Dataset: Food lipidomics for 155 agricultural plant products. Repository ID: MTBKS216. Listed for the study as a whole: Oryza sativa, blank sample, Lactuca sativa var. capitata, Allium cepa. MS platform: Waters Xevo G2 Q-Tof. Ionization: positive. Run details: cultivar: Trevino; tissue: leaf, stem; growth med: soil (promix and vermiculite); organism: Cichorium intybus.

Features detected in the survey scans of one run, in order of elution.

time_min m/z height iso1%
3.09 434.8039 1.9e3 -
3.11 391.2828 4.9e4 25
3.11 279.1587 7.1e3 13
3.11 167.0331 6.9e3 9
3.11 181.1220 1.9e3 -
3.13 149.0231 1.5e4 8
3.13 568.4190 4.9e3 -
3.13 209.0803 2.5e3 -
3.17 395.3668 7.3e3 -
3.17 592.4557 7.0e3 -
3.17 371.3146 2.9e3 -
3.19 808.5527 1.5e4 45
3.19 806.5348 2.7e3 -
3.19 796.5479 2.0e3 44
3.19 800.5519 1.6e3 -
3.22 856.5207 1.7e5 53
3.22 411.3463 2.6e3 -
3.23 784.5459 1.6e4 52
3.25 926.5844 4.0e3 47
3.25 779.5202 2.7e3 -
3.26 383.3663 1.3e4 35
3.26 312.3246 8.1e3 -
3.26 580.4551 7.8e3 40
3.29 395.3656 1.6e4 28
3.29 592.4542 1.5e4 33
3.29 832.5249 6.5e3 44
3.29 593.4549 5.9e3 -
3.29 255.2104 2.6e3 -
3.31 738.5043 1.7e4 38
3.31 810.5706 1.7e3 -
3.34 772.5468 2.0e3 50
3.35 338.3403 5.9e4 -
3.35 425.7985 2.3e3 73
3.36 1117.6682 6.5e3 -
3.36 850.5911 4.8e3 46
3.36 809.5531 2.7e3 -
3.36 798.5645 1.6e3 -
3.38 858.5358 8.4e4 53
3.38 397.3814 5.0e4 33
3.38 594.4709 3.5e4 44
3.38 940.5937 1.6e4 -
3.38 425.3614 1.4e4 33
3.38 597.4846 3.0e3 -
3.38 334.2650 2.3e3 -
3.38 756.5182 1.8e3 -
3.41 910.5436 2.6e3 -
3.45 551.4227 4.0e5 44
3.45 953.5644 2.6e4 -
3.45 533.4140 8.5e3 56
3.45 345.2566 6.5e3 -
3.45 459.3607 6.0e3 -
3.45 429.3160 3.6e3 -
3.45 419.3154 2.7e3 -
3.45 219.1728 2.5e3 -
3.45 957.5605 1.8e3 -
3.47 568.4252 5.7e4 -
3.47 569.4310 4.7e4 37
3.47 567.4176 1.5e4 -
3.47 586.4333 5.3e3 -
3.47 741.5243 5.2e3 -
3.47 175.1485 4.1e3 -
3.47 135.1170 1.7e3 -
3.47 333.2553 1.7e3 -
3.50 834.5372 1.2e5 51
3.50 724.4904 1.6e4 38
3.50 765.5204 3.4e3 48
3.50 596.4750 3.1e3 -
3.50 785.5617 1.6e3 -
3.54 955.6169 5.7e5 -
3.54 760.5105 1.1e5 48
3.54 571.4706 7.7e4 43
3.54 743.4843 6.5e4 41
3.54 850.5425 8.7e3 -
3.54 801.5357 8.0e3 -
3.54 833.5175 7.8e3 -
3.54 776.5369 5.6e3 -
3.54 445.3648 3.0e3 -
3.54 335.2590 2.8e3 -
3.57 876.5599 5.6e3 -
3.61 778.5356 4.3e5 49
3.61 930.6138 3.0e4 56
3.61 1523.0270 1.6e4 -
3.61 1525.0357 5.8e3 -
3.64 762.5247 1.1e5 47
3.64 573.4853 7.4e4 42
3.64 1487.0108 9.8e3 -
3.64 1507.0244 5.4e3 -
3.64 1489.0267 4.9e3 -
3.68 836.5403 6.3e4 41
3.68 726.5030 5.7e4 47
3.68 597.4866 1.2e4 37
3.68 767.5334 1.1e4 -
3.68 766.5434 9.5e3 -
3.68 790.5455 3.4e3 -
3.72 956.6268 1.1e5 -
3.72 551.4221 9.4e4 46
3.72 852.5554 8.1e4 48
3.72 745.4984 6.5e4 -
3.72 575.4995 6.3e4 41
3.72 429.3709 3.7e4 -
3.72 700.4871 2.4e4 -
3.72 754.5337 1.8e4 49
3.72 741.5211 1.1e4 -
3.72 1467.9773 2.0e3 -
3.79 792.5578 2.3e6 48
3.79 613.4798 2.9e5 -
3.79 1567.0845 1.9e5 104
3.79 335.2572 2.5e4 -
3.79 595.4709 1.9e4 -
3.79 776.5354 1.5e4 30
3.79 833.5832 1.3e4 -
3.79 337.2697 5.6e3 -
3.83 780.5496 4.2e5 48
3.83 738.5047 9.1e4 45
3.83 764.5398 4.4e4 44
3.83 747.5144 2.4e4 50
3.83 1465.0216 1.5e4 -
3.83 1477.0322 9.8e3 75
3.83 685.4779 7.5e3 40
3.83 1515.0421 6.3e3 -
3.83 1486.0156 4.6e3 -
3.83 1503.0499 4.5e3 -
3.83 1518.0651 3.5e3 -
3.83 784.5559 3.3e3 -
3.83 1423.9826 2.6e3 -
3.86 932.6265 6.1e5 -
3.86 728.5198 3.8e4 46
3.86 702.5036 3.6e4 42
3.86 1491.0416 1.6e4 96
3.86 721.4985 7.7e3 -
3.86 1467.0332 7.3e3 72
3.86 711.4911 7.0e3 40
3.86 550.4903 6.2e3 -
3.86 838.5794 3.4e3 -
3.86 1501.0612 2.2e3 -
3.86 1458.9904 1.6e3 -
3.90 958.6422 5.5e4 54
3.90 768.5577 4.3e4 52
3.90 743.5361 1.0e4 -
3.90 599.5005 9.3e3 40
3.90 430.3747 6.5e3 -
3.90 726.5133 2.5e3 -
3.94 1513.0961 1.3e4 -
3.94 1481.0520 1.2e4 78
3.94 723.5139 1.0e4 -
3.94 1442.0292 5.0e3 -
3.94 814.5988 3.2e3 -
3.94 1506.0656 2.5e3 126
3.94 808.5441 1.9e3 -
3.97 756.5491 8.9e5 46
3.97 794.5729 3.2e5 48
3.97 714.5033 1.4e5 45
3.97 759.5584 2.3e4 18
3.97 616.4992 1.9e4 25
3.97 551.4997 1.8e4 -
3.97 1538.1091 1.8e4 86
3.97 1534.0965 7.1e3 49
3.97 777.5477 3.8e3 -
4.01 782.5645 8.3e5 46
4.01 704.5195 8.2e4 45
4.01 1469.0548 3.6e4 99
4.01 744.5499 2.0e4 45
4.01 1443.0373 1.9e4 81
4.01 766.5545 1.8e4 58
4.01 687.4928 1.7e4 50
4.01 1496.0642 1.2e4 92
4.01 749.5308 1.1e4 -
4.01 1522.0783 1.1e4 87
4.01 1428.0053 7.7e3 78
4.01 1480.0457 6.9e3 -
4.01 1455.0292 6.4e3 -
4.01 1517.0642 3.7e3 -
4.01 1532.0959 3.2e3 -
4.01 1463.0312 2.9e3 -
4.01 864.5762 2.1e3 -
4.04 740.5190 1.7e5 50
4.04 575.5011 2.8e4 -
4.04 577.5145 1.8e4 47
4.04 840.6193 3.0e3 -
4.04 1489.0446 2.6e3 -
4.04 1457.0412 2.1e3 -
4.04 767.5277 1.6e3 -
4.08 934.6421 1.3e5 57
4.08 732.5491 2.5e4 42
4.08 730.5355 2.0e4 43
4.08 429.3706 1.9e4 -
4.08 1483.0631 6.1e3 82
4.08 701.5105 5.5e3 -
4.08 601.5172 4.5e3 -
4.08 755.5622 2.3e3 -
4.11 808.5814 1.0e4 -
4.11 1457.0615 2.4e3 -
4.11 322.2654 2.0e3 -
4.15 770.5750 1.7e5 -
4.15 591.5001 3.0e4 -
4.15 772.5827 2.3e4 -
4.15 1540.1249 5.8e3 91
4.15 1513.1186 4.6e3 -
4.15 313.2756 3.4e3 -
4.15 1446.0581 3.1e3 -
4.15 1525.1187 2.2e3 -
4.19 758.5678 1.4e6 45
4.19 716.5214 3.9e5 43
4.19 1474.0821 5.3e4 81
4.19 1516.1273 5.1e4 86
4.19 1433.0386 3.4e4 -
4.19 816.6204 5.9e3 40
4.19 335.2610 3.2e3 -
4.19 720.5386 2.0e3 -
4.22 796.5913 1.7e5 51
4.22 960.6590 5.7e4 61
4.22 617.5136 2.4e4 41
4.22 1495.0837 7.2e3 -
4.22 779.5605 3.1e3 -
4.22 599.5060 2.2e3 -
4.26 1542.1421 1.3e4 -
4.26 1500.0956 1.1e4 95
4.26 1447.0728 6.6e3 66
4.26 1544.1476 6.6e3 -
4.26 689.5134 3.4e3 -
4.26 1458.0458 3.2e3 89
4.29 784.5828 5.2e5 48
4.29 742.5379 6.8e4 43
4.29 706.5386 2.2e4 41
4.29 577.5189 1.3e4 38
4.29 746.5679 9.9e3 45
4.29 1568.1620 6.4e3 104
4.29 1473.0821 5.8e3 -
4.29 579.5401 4.4e3 -
4.29 1527.1063 2.8e3 53
4.29 690.5096 2.7e3 16
4.29 842.6391 2.6e3 -
4.29 778.5447 2.1e3 -
4.32 630.5092 3.5e4 -
4.32 768.5696 4.9e3 58
4.32 720.5492 4.6e3 44
4.32 689.5026 2.4e3 -
4.32 905.5105 2.4e3 -
4.32 923.5151 2.2e3 -
4.32 924.5201 2.2e3 -
4.32 703.5212 2.0e3 -
4.37 430.3798 1.9e4 -
4.37 732.5533 1.3e4 -
4.37 429.3744 8.6e3 -
4.37 551.4251 3.1e3 -
4.37 715.5259 3.0e3 -
4.40 772.5907 7.2e4 -
4.40 734.5688 2.4e4 41
4.40 810.6006 1.8e4 47
4.40 774.5945 1.1e4 -
4.40 337.2763 2.1e3 21
4.43 962.6786 2.8e4 54
4.47 907.5212 4.0e5 71
4.47 798.6082 4.4e4 49
4.47 718.5372 1.9e4 45
4.47 619.5297 4.3e3 43
4.50 906.5141 1.0e4 -
4.50 921.5037 2.9e3 -
4.54 760.5842 2.6e5 48
4.58 632.5252 4.6e4 42
4.58 967.5456 8.4e3 78
4.58 963.5846 7.1e3 -
4.58 965.5798 2.0e3 -
4.61 786.6000 2.0e5 51
4.61 744.5547 1.9e4 -
4.61 781.5596 2.0e3 -
4.61 967.5708 1.6e3 -
4.64 445.3682 6.7e3 25
4.66 774.6042 1.7e4 44
4.66 770.5707 8.6e3 -
4.66 889.5022 2.3e3 63
4.68 812.6156 1.7e4 45
4.71 569.4334 4.1e3 -
4.71 814.6349 3.9e3 -
4.71 568.4284 3.0e3 -
4.75 907.5215 6.4e4 71
4.75 885.5516 2.0e3 64
4.78 608.5239 7.0e4 42
4.78 800.6232 1.2e4 -
4.78 591.4971 9.4e3 -
4.78 313.2735 2.5e3 -
4.78 650.5653 1.9e3 -
4.82 816.6531 4.4e4 51
4.82 429.3723 1.4e4 34
4.82 654.6016 5.5e3 -
4.82 838.6375 1.8e3 30
4.85 634.5385 8.0e4 -
4.85 636.5468 9.4e3 17
4.85 445.3655 7.1e3 42
4.85 573.4875 4.5e3 36
4.85 675.5672 2.3e3 -
4.85 639.4953 2.1e3 49
4.85 570.4390 2.0e3 -
4.88 516.4405 1.7e4 37
4.88 599.5025 6.0e3 51
4.91 451.3549 5.0e3 -
4.91 452.3605 2.5e3 -
4.91 746.5651 1.9e3 -
4.91 415.3520 1.6e3 -
4.94 891.5238 2.7e4 64
4.94 890.5229 5.0e3 -
4.94 903.5669 1.8e3 33
4.98 788.6136 3.0e4 48
5.05 663.4532 3.3e4 44
5.05 830.6694 1.2e4 55
5.05 680.4813 9.1e3 45
5.05 909.5347 7.3e3 75
5.05 772.5853 7.1e3 43
5.05 610.4719 3.3e3 -
5.05 551.4242 3.2e3 -
5.08 610.5402 1.5e5 41
5.08 313.2735 1.5e4 16
5.08 593.5115 5.9e3 -
5.08 651.5697 3.4e3 -
5.08 338.2785 2.4e3 -
5.08 435.4577 2.4e3 -
5.11 409.3855 5.4e3 28
5.11 926.5324 1.9e3 49
5.11 486.4298 1.7e3 -
5.13 575.5035 2.2e4 38
5.13 814.6333 9.3e3 -
5.13 409.3817 5.9e3 25
5.16 885.5544 6.8e4 62
5.16 636.5559 3.2e4 44
5.16 601.5189 1.8e3 40
5.19 655.6076 5.6e3 -
5.19 1547.1454 5.3e3 -
5.21 1340.3169 1.7e3 116
5.23 893.5427 7.0e5 70
5.23 895.4265 4.3e3 -
5.26 892.5353 1.0e5 -
5.26 570.4431 7.8e3 46
5.26 898.5535 6.4e3 -
5.29 907.5264 5.5e3 80
5.29 937.5318 5.1e3 71
5.29 891.5296 4.4e3 -
5.31 844.6875 4.0e4 53
5.31 798.6038 2.0e3 -
5.34 552.4311 3.8e4 47
5.34 788.6047 3.2e3 -
5.34 760.5830 3.2e3 56
5.34 782.5675 2.2e3 -
5.37 953.5660 1.4e4 77
5.37 758.5685 4.2e3 39
5.37 814.6345 3.6e3 -
5.37 952.5914 2.2e3 -
5.37 756.5519 2.1e3 -
5.37 445.3629 1.9e3 -
5.41 612.5535 2.3e4 36
5.41 429.3721 2.2e4 40
5.41 828.6870 6.8e3 43
5.41 844.5993 2.0e3 -
5.41 784.5824 1.8e3 36
5.44 535.4282 2.5e4 46
5.44 784.6616 5.9e3 -
5.47 749.6213 1.2e4 57
5.47 577.5168 4.7e3 -
5.47 551.4241 3.0e3 -
5.51 858.7001 1.1e4 59
5.51 840.6653 9.8e3 57
5.51 812.6129 2.8e3 -
5.51 870.6201 2.1e3 -
5.53 893.5414 1.4e5 71
5.53 800.6150 2.6e4 49
5.53 852.6681 1.2e4 55
5.53 638.5696 1.2e4 51
5.53 903.5613 2.9e3 56
5.57 892.5359 1.4e4 -
5.57 866.6852 5.2e3 58
5.60 640.6197 3.4e3 -
5.63 670.6307 3.5e3 -
5.63 563.5033 2.6e3 -
5.65 1072.7738 2.8e3 -
5.65 1575.1754 2.6e3 111
5.67 854.6856 6.8e4 58
5.67 652.6228 1.1e4 57
5.69 682.6330 1.4e5 48
5.69 915.5614 2.2e3 74
5.71 643.5641 1.4e4 50
5.74 880.6993 2.5e3 74
5.74 942.7412 2.4e3 -
5.74 978.7553 1.9e3 53
5.75 872.7163 3.3e4 58
5.75 826.6294 1.1e4 51
5.75 816.6508 8.4e3 36
5.75 710.6655 2.8e3 -
5.78 869.5578 8.4e3 -
5.78 1046.7718 8.2e3 71
5.78 887.5679 6.9e3 -
5.78 1051.7091 1.7e3 -
5.80 843.6782 1.3e4 -
5.80 814.6301 1.1e4 49
5.83 854.6832 3.0e4 59
5.83 903.5595 8.1e3 62
5.83 1052.7773 7.4e3 69
5.85 802.6286 3.2e3 -
5.85 429.3715 1.8e3 -
5.88 684.6468 2.4e4 45
5.88 868.6969 1.4e4 64
5.88 517.2962 7.1e3 -
